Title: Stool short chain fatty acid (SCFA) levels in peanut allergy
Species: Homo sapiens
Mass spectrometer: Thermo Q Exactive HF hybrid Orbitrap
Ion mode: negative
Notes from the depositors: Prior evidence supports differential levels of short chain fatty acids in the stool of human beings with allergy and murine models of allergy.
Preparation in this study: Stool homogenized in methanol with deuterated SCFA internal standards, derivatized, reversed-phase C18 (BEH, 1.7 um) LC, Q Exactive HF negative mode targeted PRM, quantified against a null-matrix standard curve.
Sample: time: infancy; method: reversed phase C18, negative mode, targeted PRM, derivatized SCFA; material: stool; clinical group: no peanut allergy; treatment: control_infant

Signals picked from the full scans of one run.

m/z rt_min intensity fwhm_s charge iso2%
318.8914 4.97 5.8e3 3 - -
344.8672 4.97 5.1e3 5 - -
174.9966 4.97 2.3e4 5 - -
207.9841 4.97 9.4e3 5 - -
243.0108 4.97 5.6e3 4 - -
235.9905 4.98 1.9e4 5 - -
199.8991 4.98 1.4e4 3 - -
181.0159 4.98 1.1e4 5 - -
168.9056 4.98 9.7e3 3 - -
276.9224 4.98 8.0e3 15 - -
387.8763 4.98 6.0e3 3 - -
236.9124 4.98 5.4e3 2 - -
411.8554 4.99 5.9e3 2 - -
289.8906 4.99 5.3e3 3 - -
378.8458 4.99 6.4e3 8 - -
339.9102 5.00 8.1e3 3 - -
164.0347 5.00 6.9e3 3 - -
227.9243 5.00 6.2e3 14 - -
182.9881 5.00 6.2e3 4 - -
226.9112 5.00 7.1e3 22 - -
213.8730 5.00 6.8e3 7 - -
411.8818 5.01 4.9e3 2 - -
429.8603 5.01 1.1e4 68 - -
180.8130 5.01 8.7e3 5 - -
252.9036 5.01 8.1e3 14 - -
266.9102 5.01 5.5e3 6 - -
235.8614 5.02 1.9e4 4 - -
168.9056 5.02 1.4e4 5 - -
332.9225 5.02 8.8e3 17 - -
353.8573 5.02 5.9e3 5 - -
338.8595 5.02 5.4e3 4 - -
401.8829 5.02 5.3e3 6 - -
174.9141 5.02 2.4e4 3 - -
183.9127 5.02 7.6e3 20 - -
365.8151 5.02 5.1e3 3 - -
155.8734 5.03 7.0e3 8 - -
389.8924 5.03 5.3e3 5 - -
154.9458 5.03 4.8e3 5 - -
301.0310 5.03 8.0e3 46 - -
207.0509 5.03 7.6e3 17 - -
202.9607 5.03 7.5e3 44 - -
156.9150 5.03 6.8e3 15 - -
160.9616 5.03 6.6e3 21 - -
228.9941 5.04 6.6e3 6 - -
200.9192 5.04 6.1e3 5 - -
161.8933 5.04 5.3e3 6 - -
168.9196 5.04 5.1e3 2 - -
360.1055 5.04 2.6e4 5 - -
199.8993 5.04 1.8e4 2 - -
180.8121 5.04 9.0e3 25 - -
284.9546 5.04 8.1e3 7 - -
248.9096 5.04 8.0e3 42 - -
300.9196 5.04 7.2e3 3 - -
240.9246 5.04 6.7e3 8 - -
237.9077 5.04 6.5e3 11 - -
363.8763 5.04 5.0e3 1 - -
256.9373 5.04 6.5e3 25 - -
226.9696 5.04 6.1e3 5 - -
413.8899 5.05 1.4e4 61 - -
206.0569 5.05 5.6e3 3 - -
226.9002 5.05 5.1e3 2 - -
174.9968 5.05 2.4e4 2 - -
235.9908 5.05 1.9e4 2 - -
181.0158 5.05 1.1e4 9 - -
339.9113 5.05 9.4e3 6 - -
207.9841 5.05 9.4e3 9 - -
295.8821 5.05 8.7e3 40 - -
190.9748 5.05 8.0e3 13 - -
401.9261 5.05 6.0e3 12 - -
181.9466 5.05 6.0e3 6 - -
167.0707 5.05 5.6e3 4 - -
236.9123 5.05 5.1e3 3 - -
228.9028 5.05 5.1e3 2 - -
344.9795 5.06 8.3e3 9 - -
394.8421 5.06 5.7e3 2 - -
226.9000 5.06 5.4e3 2 - -
240.9030 5.06 5.2e3 5 - -
174.9152 5.06 2.1e4 4 - -
475.8604 5.06 6.1e3 5 - -
445.8320 5.06 4.8e3 2 - -
235.8610 5.07 1.7e4 2 - -
199.8991 5.07 1.4e4 3 - -
308.8988 5.07 5.7e3 6 - -
354.8966 5.08 7.8e3 16 - -
290.9715 5.08 6.7e3 21 - -
178.9936 5.08 6.3e3 21 - -
235.8633 5.09 1.5e4 4 - -
252.9037 5.09 6.5e3 9 - -
420.9075 5.09 7.4e3 6 - -
434.8740 5.09 5.9e3 1 - -
300.9196 5.10 6.6e3 1 - -
168.9053 5.10 6.4e3 1 - -
174.9964 5.10 2.2e4 7 - -
199.8991 5.10 1.3e4 1 - -
180.9121 5.10 1.0e4 68 - -
226.9004 5.10 4.9e3 2 - -
339.9099 5.11 8.3e3 15 - -
210.9295 5.11 6.7e3 5 - -
231.9556 5.11 5.0e3 9 - -
323.1002 5.11 1.3e4 3 - -
226.9696 5.11 5.2e3 3 - -
153.0298 5.11 4.9e3 2 - -
199.8991 5.12 1.6e4 1 - -
289.8906 5.12 5.9e3 2 - -
278.9715 5.12 5.2e3 3 - -
228.9029 5.12 8.0e3 3 - -
437.8146 5.12 7.6e3 12 - -
345.8647 5.12 5.6e3 3 - -
323.9387 5.12 5.5e3 2 - -
254.9418 5.13 6.4e3 9 - -
179.9807 5.13 7.7e3 56 - -
245.9475 5.13 5.0e3 2 - -
166.0136 5.13 6.8e3 2 - -
199.8988 5.14 1.2e4 1 - -
226.9001 5.14 5.9e3 1 - -
171.9404 5.14 5.4e3 11 - -
355.8620 5.14 5.3e3 3 - -
168.9054 5.14 1.3e4 3 - -
411.8818 5.14 5.7e3 5 - -
183.9127 5.15 7.2e3 10 - -
165.0186 5.15 8.4e3 50 - -
228.9636 5.15 7.3e3 9 - -
384.8755 5.15 6.9e3 8 - -
187.9341 5.15 6.2e3 13 - -
215.0097 5.16 2.8e4 2 - -
199.8991 5.16 1.5e4 2 - -
265.0830 5.16 1.5e4 4 - -
361.0467 5.16 1.3e4 3 - -
384.8629 5.16 8.5e3 11 - -
387.9442 5.16 2.1e4 4 - -
301.0528 5.16 1.7e4 3 - -
327.0780 5.16 1.6e4 4 - -
339.9115 5.16 8.0e3 16 - -
321.0377 5.17 2.2e4 3 - -
397.9728 5.17 2.1e4 5 - -
360.9781 5.17 1.8e4 4 - -
347.1114 5.17 1.5e4 4 - -
467.0416 5.17 1.3e4 4 - -
430.9914 5.17 1.2e4 4 - -
348.0568 5.17 1.1e4 3 - -
363.0041 5.17 9.2e3 4 - -
323.0348 5.17 6.6e3 2 - -
423.8436 5.17 6.3e3 3 - -
213.8874 5.17 5.1e3 2 - -
308.8988 5.17 4.9e3 3 - -
475.9893 5.17 2.6e4 3 - -
235.8617 5.17 1.9e4 6 - -
389.9413 5.17 1.4e4 5 - -
389.0255 5.17 1.0e4 3 - -
359.9699 5.17 8.2e3 4 - -
361.9677 5.17 6.0e3 3 - -
242.8763 5.17 6.0e3 12 - -
290.9715 5.17 5.6e3 6 - -
396.9545 5.17 5.5e3 2 - -
174.9142 5.17 2.3e4 6 - -
264.9348 5.17 1.6e4 67 - -
362.9756 5.17 1.3e4 4 - -
399.9699 5.17 8.4e3 4 - -
166.9427 5.17 6.6e3 9 - -
213.8730 5.17 5.1e3 3 - -
158.0145 5.18 7.2e3 6 - -
189.0529 5.18 6.2e3 15 - -
401.8828 5.18 6.0e3 5 - -
377.8676 5.18 6.0e3 4 - -
183.0269 5.18 5.4e3 4 - -
461.0249 5.18 1.7e4 4 - -
168.9054 5.18 8.7e3 3 - -
369.9223 5.18 7.2e3 16 - -
228.9941 5.19 8.1e3 18 - -
187.8884 5.19 6.9e3 25 - -
193.9318 5.19 6.1e3 2 - -
309.9819 5.19 6.1e3 3 - -
344.8672 5.19 5.0e3 2 - -
287.9130 5.19 9.0e3 25 - -
284.9546 5.19 6.4e3 7 - -
171.9405 5.19 5.7e3 12 - -
384.8756 5.19 4.9e3 2 - -
354.8963 5.20 5.7e3 3 - -
184.8892 5.20 5.6e3 7 - -
345.8647 5.20 5.1e3 3 - -
295.1052 5.20 1.5e4 4 - -
265.0946 5.20 7.1e3 2 - -
311.8523 5.20 7.1e3 4 - -
327.9072 5.20 6.8e3 24 - -
325.9067 5.20 5.2e3 5 - -
199.8988 5.21 1.3e4 3 - -
274.9607 5.21 9.9e3 85 - -
215.0097 5.22 1.7e4 1 - -
199.8992 5.22 1.4e4 6 - -
226.9696 5.22 5.7e3 13 - -
411.8555 5.22 5.2e3 2 - -
174.9970 5.22 2.3e4 5 - -
280.1055 5.22 1.4e4 3 - -
415.8673 5.22 8.7e3 37 - -
373.8486 5.22 5.5e3 2 - -
213.8874 5.22 4.9e3 2 - -
235.9908 5.23 1.9e4 6 - -
235.8600 5.23 1.2e4 2 - -
181.0162 5.23 1.1e4 5 - -
168.9053 5.23 9.7e3 3 - -
276.9225 5.23 8.4e3 21 - -
344.9795 5.23 5.9e3 12 - -
283.9297 5.23 6.7e3 31 - -
164.8949 5.23 5.2e3 3 - -
278.9715 5.23 4.9e3 8 - -
359.8532 5.24 6.9e3 43 - -
377.8446 5.24 6.6e3 3 - -
363.8764 5.25 6.4e3 3 - -
174.9152 5.25 1.8e4 2 - -
180.9303 5.25 9.1e3 2 - -
234.7616 5.25 7.7e3 17 - -
401.9262 5.25 6.1e3 6 - -
360.1056 5.26 1.6e4 6 - -
189.8577 5.26 6.8e3 14 - -
215.9264 5.26 5.9e3 10 - -
186.9335 5.26 5.7e3 9 - -
237.9561 5.26 5.5e3 3 - -
236.9123 5.26 5.5e3 3 - -
384.8756 5.26 5.2e3 8 - -
228.9636 5.26 4.9e3 5 - -
174.9142 5.26 2.3e4 5 - -
168.9053 5.26 8.1e3 3 - -
354.8967 5.26 7.3e3 4 - -
366.9313 5.26 7.2e3 9 - -
212.9841 5.26 6.6e3 2 - -
228.9029 5.26 6.5e3 10 - -
389.8923 5.26 6.2e3 14 - -
161.8933 5.26 5.4e3 5 - -
155.8734 5.27 7.8e3 31 - -
378.8457 5.27 5.7e3 5 - -
332.9327 5.27 5.3e3 3 - -
377.8677 5.27 5.2e3 4 - -
225.9156 5.27 7.3e3 30 - -
353.8571 5.27 6.9e3 2 - -
201.8948 5.27 5.1e3 3 - -
260.9203 5.27 4.8e3 5 - -
489.8717 5.28 5.8e3 20 - -
298.8748 5.28 5.4e3 2 - -
475.8607 5.28 5.2e3 3 - -
227.9668 5.28 4.8e3 7 - -
404.8469 5.28 4.9e3 4 - -
282.0736 5.29 9.2e3 4 - -
248.9097 5.29 6.7e3 18 - -
308.8988 5.29 5.3e3 5 - -
294.1102 5.30 1.1e4 3 - -
168.9054 5.30 7.5e3 1 - -
170.8327 5.30 7.0e3 17 - -
215.0097 5.31 2.8e4 1 - -
168.0020 5.31 2.7e4 17 - -
410.8131 5.31 6.7e3 10 - -
210.9295 5.31 5.9e3 9 - -
184.8893 5.31 5.7e3 2 - -
352.9199 5.31 5.1e3 4 - -
235.9905 5.31 1.8e4 6 - -
227.9243 5.31 6.4e3 18 - -
222.9062 5.31 6.3e3 7 - -
232.9869 5.32 9.7e3 75 - -
207.9842 5.32 8.3e3 6 - -
168.9055 5.32 7.2e3 1 - -
259.0202 5.32 5.7e3 3 - -
280.9414 5.32 5.2e3 1 - -
199.8992 5.33 1.2e4 5 - -
174.9965 5.33 2.3e4 7 - -
163.0394 5.33 8.0e3 23 - -
181.0159 5.34 1.1e4 6 - -
411.8555 5.34 5.9e3 12 - -
182.9881 5.34 5.8e3 8 - -
177.9517 5.34 6.0e3 11 - -
308.8989 5.34 5.9e3 7 - -
363.8765 5.34 5.7e3 2 - -
362.9416 5.34 5.6e3 3 - -
404.8467 5.34 5.1e3 3 - -
377.8444 5.34 5.1e3 2 - -
226.9007 5.35 7.3e3 11 - -
237.8976 5.35 9.6e3 32 - -
256.9373 5.35 7.3e3 20 - -
442.8947 5.35 7.2e3 18 - -
168.9053 5.35 7.1e3 4 - -
268.0944 5.35 5.0e3 3 - -
238.0833 5.36 8.7e3 3 - -
331.1093 5.36 5.2e3 1 - -
181.9466 5.36 6.4e3 21 - -
356.9414 5.36 4.9e3 12 - -
268.1135 5.36 1.6e4 4 - -
265.0946 5.36 1.2e4 4 - -
318.0406 5.36 9.0e3 3 - -
244.9397 5.36 6.6e3 28 - -
267.8872 5.37 8.7e3 28 - -
354.8962 5.37 7.3e3 3 - -
344.8672 5.37 5.4e3 9 - -
178.9936 5.37 5.2e3 6 - -
250.9159 5.37 5.0e3 7 - -
158.8923 5.37 4.9e3 3 - -
187.9921 5.37 6.3e3 12 - -
162.9818 5.37 5.9e3 3 - -
226.9007 5.37 5.8e3 3 - -
323.1366 5.38 7.8e3 2 - -
303.9504 5.38 6.8e3 5 - -
237.9077 5.38 6.3e3 12 - -
394.8423 5.38 5.3e3 3 - -
332.9325 5.38 5.0e3 1 - -
174.9141 5.38 2.4e4 6 - -
212.9840 5.38 7.4e3 9 - -
189.0764 5.38 7.4e3 4 - -
189.8703 5.38 7.1e3 6 - -
192.9707 5.38 7.0e3 58 - -
434.8745 5.38 6.1e3 6 - -
314.9532 5.38 5.0e3 2 - -
235.8612 5.39 1.8e4 6 - -
350.9244 5.39 9.9e3 87 - -
160.9616 5.39 5.6e3 5 - -
209.9188 5.39 5.4e3 3 - -
278.9714 5.39 5.2e3 4 - -
207.0119 5.40 6.0e3 3 - -
222.9061 5.40 5.8e3 3 - -
378.8457 5.40 5.7e3 10 - -
437.8147 5.40 5.6e3 8 - -
207.0509 5.40 5.2e3 7 - -
354.9579 5.40 7.2e3 19 - -
152.9247 5.40 7.2e3 11 - -
242.8766 5.40 6.1e3 23 - -
168.9053 5.40 6.0e3 3 - -
411.8819 5.40 6.0e3 8 - -
210.9290 5.40 5.2e3 5 - -
260.9204 5.41 5.7e3 10 - -
383.8521 5.41 5.5e3 7 - -
171.9858 5.41 5.3e3 6 - -
154.9458 5.41 4.9e3 5 - -
245.9475 5.41 5.1e3 5 - -
174.9969 5.42 2.2e4 3 - -
235.9909 5.42 1.6e4 3 - -
181.0162 5.42 1.0e4 3 - -
243.0109 5.42 6.0e3 29 - -
308.9074 5.42 5.3e3 3 - -
377.8444 5.42 4.9e3 3 - -
239.0149 5.42 8.1e3 31 - -
184.8893 5.42 5.7e3 5 - -
370.8695 5.42 5.4e3 5 - -
294.8856 5.43 9.3e3 21 - -
339.9119 5.43 7.8e3 8 - -
294.1101 5.43 7.5e3 3 - -
199.8993 5.44 1.5e4 5 - -
266.9103 5.44 6.4e3 7 - -
187.9341 5.44 6.0e3 6 - -
187.8884 5.44 5.4e3 4 - -
193.9319 5.44 5.1e3 4 - -
392.8703 5.44 4.9e3 3 - -
312.9358 5.44 8.7e3 55 - -
174.9144 5.45 2.3e4 3 - -
168.9232 5.45 2.2e4 64 - -
290.9716 5.45 5.9e3 11 - -
215.9264 5.45 5.6e3 7 - -
481.8774 5.45 5.1e3 4 - -
354.8962 5.45 4.8e3 3 - -
240.9030 5.45 6.0e3 3 - -
237.9562 5.45 5.7e3 6 - -
215.0097 5.46 2.4e4 2 - -
345.8647 5.46 5.7e3 5 - -
368.9907 5.47 6.1e3 2 - -
156.9151 5.47 5.8e3 2 - -
475.8605 5.47 5.1e3 4 - -
287.0638 5.47 2.2e4 3 - -
384.8756 5.47 7.8e3 2 - -
228.9636 5.47 5.5e3 5 - -
245.9474 5.47 5.1e3 3 - -
213.8875 5.47 5.0e3 4 - -
202.9607 5.47 8.5e3 13 - -
174.9967 5.48 2.3e4 5 - -
292.0557 5.48 1.8e4 3 - -
260.0447 5.48 1.2e4 3 - -
199.8987 5.48 1.1e4 3 - -
453.8217 5.48 7.8e3 10 - -
338.0614 5.48 5.2e3 3 - -
194.9664 5.48 5.2e3 6 - -
235.9906 5.48 1.7e4 5 - -
190.9749 5.48 7.1e3 4 - -
226.9113 5.48 6.5e3 12 - -
189.0529 5.48 6.5e3 12 - -
325.8627 5.48 6.1e3 10 - -
385.9397 5.48 5.9e3 1 - -
166.0133 5.48 5.9e3 11 - -
181.0159 5.49 1.0e4 5 - -
266.9103 5.49 6.7e3 3 - -
366.9312 5.49 6.5e3 7 - -
352.9198 5.49 5.5e3 7 - -
287.9131 5.49 5.5e3 12 - -
379.9225 5.49 9.5e3 77 - -
207.9845 5.49 7.7e3 8 - -
396.8824 5.49 7.7e3 26 - -
225.0620 5.49 6.3e3 10 - -
354.8961 5.49 5.9e3 2 - -
323.9387 5.49 5.0e3 13 - -
180.0835 5.50 1.9e4 4 - -
217.0214 5.50 7.3e3 11 - -
215.9264 5.50 6.9e3 8 - -
355.8939 5.50 6.6e3 11 - -
187.9341 5.50 5.4e3 5 - -
186.9334 5.50 5.3e3 4 - -
259.9165 5.50 7.5e3 37 - -
185.0427 5.50 5.4e3 4 - -
